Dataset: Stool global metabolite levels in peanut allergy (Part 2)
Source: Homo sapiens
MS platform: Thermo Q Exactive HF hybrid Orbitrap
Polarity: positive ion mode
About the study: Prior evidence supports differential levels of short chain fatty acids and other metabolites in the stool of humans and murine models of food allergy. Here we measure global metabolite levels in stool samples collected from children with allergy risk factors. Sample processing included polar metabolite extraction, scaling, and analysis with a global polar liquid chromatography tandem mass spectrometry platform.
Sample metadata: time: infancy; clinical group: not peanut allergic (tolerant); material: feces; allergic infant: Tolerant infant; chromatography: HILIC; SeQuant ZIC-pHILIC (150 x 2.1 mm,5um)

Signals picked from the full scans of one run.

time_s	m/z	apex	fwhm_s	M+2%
930	104.0879	6.9e5	12	-
933	137.9844	1.4e5	13	-
934	188.1161	3.5e5	6	-
934	171.1131	2.4e5	8	-
934	103.1237	1.4e5	14	-
935	163.1333	1.8e5	23	-
935	164.0674	1.3e5	22	-
936	106.0868	1.3e5	27	-
938	104.0953	2.2e5	14	-
938	168.9467	1.7e5	15	-
939	104.1459	2.3e5	5	-
940	105.1047	5.4e5	14	-
940	101.0797	1.1e5	11	-
942	171.1130	2.0e5	10	-
942	104.1463	2.0e5	9	-
942	137.9844	1.7e5	12	-
942	152.1286	1.6e5	13	-
943	132.1024	3.8e5	21	-
943	123.0409	2.0e5	22	-
943	104.3597	1.4e5	27	-
944	206.1528	3.9e5	25	-
944	132.1154	1.4e5	7	-
944	250.1636	9.0e4	26	-
945	104.3606	2.0e5	20	-
945	132.1153	1.5e5	13	-
945	105.1300	1.1e5	23	-
946	206.1509	3.0e5	25	-
946	131.0906	2.3e5	17	-
946	146.9808	1.9e5	26	-
946	202.9215	1.2e5	16	-
946	74.0856	1.0e5	7	-
948	103.8554	2.2e5	20	-
948	104.1458	2.1e5	10	-
948	131.0915	1.9e5	28	-
948	163.1334	1.9e5	22	-
948	103.8752	1.2e5	26	-
948	104.3406	9.7e4	21	-
949	106.1117	4.5e5	24	-
949	88.0763	2.9e5	31	-
949	87.0447	1.7e5	11	-
